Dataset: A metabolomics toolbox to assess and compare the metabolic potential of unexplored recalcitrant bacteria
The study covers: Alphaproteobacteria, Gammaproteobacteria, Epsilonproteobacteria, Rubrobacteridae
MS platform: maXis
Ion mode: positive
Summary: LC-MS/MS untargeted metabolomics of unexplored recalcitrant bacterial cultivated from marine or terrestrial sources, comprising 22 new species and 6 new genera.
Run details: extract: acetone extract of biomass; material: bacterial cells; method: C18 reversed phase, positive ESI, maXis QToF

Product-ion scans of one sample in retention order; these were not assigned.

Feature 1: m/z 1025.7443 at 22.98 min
90.9771 | 24; 226.9515 | 45; 727.4982 | 24; 1023.7318 | 407; 1025.7446 | 999

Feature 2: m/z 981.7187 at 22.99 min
226.9523 | 45; 979.7039 | 409; 981.7184 | 999

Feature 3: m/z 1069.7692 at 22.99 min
90.9759 | 43; 120.9875 | 29; 226.9513 | 45; 771.5237 | 32; 1067.7566 | 492; 1069.7719 | 999

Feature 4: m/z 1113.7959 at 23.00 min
90.9770 | 72; 158.9644 | 49; 226.9517 | 108; 636.4257 | 76; 637.4261 | 41; 815.5472 | 38; 816.5536 | 43; 1111.7849 | 483; 1113.7998 | 999

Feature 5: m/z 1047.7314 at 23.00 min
90.9770 | 37; 158.9646 | 30; 226.9529 | 33; 1047.7306 | 999

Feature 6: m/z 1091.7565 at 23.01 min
90.9765 | 42; 226.9509 | 53; 1091.7563 | 999

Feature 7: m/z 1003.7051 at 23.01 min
226.9519 | 36; 1003.7039 | 999

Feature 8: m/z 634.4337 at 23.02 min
90.9766 | 241; 158.9650 | 56; 226.9516 | 520; 294.9390 | 45; 362.9278 | 118; 430.9144 | 36; 601.4013 | 33; 601.9048 | 22; 632.4178 | 72; 632.9199 | 55; 634.4344 | 999

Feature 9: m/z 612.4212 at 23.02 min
610.4059 | 74; 610.9062 | 56; 612.4202 | 999

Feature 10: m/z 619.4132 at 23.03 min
226.9515 | 30; 549.4164 | 26; 619.4126 | 999

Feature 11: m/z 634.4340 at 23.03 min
90.9769 | 157; 158.9639 | 57; 226.9518 | 390; 227.9552 | 16; 294.9401 | 31; 362.9280 | 83; 430.9158 | 30; 601.3987 | 23; 601.9019 | 15; 632.4178 | 56; 632.9210 | 42; 634.4334 | 999

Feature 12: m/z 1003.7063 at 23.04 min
226.9520 | 32; 1001.7405 | 40; 1003.7062 | 999
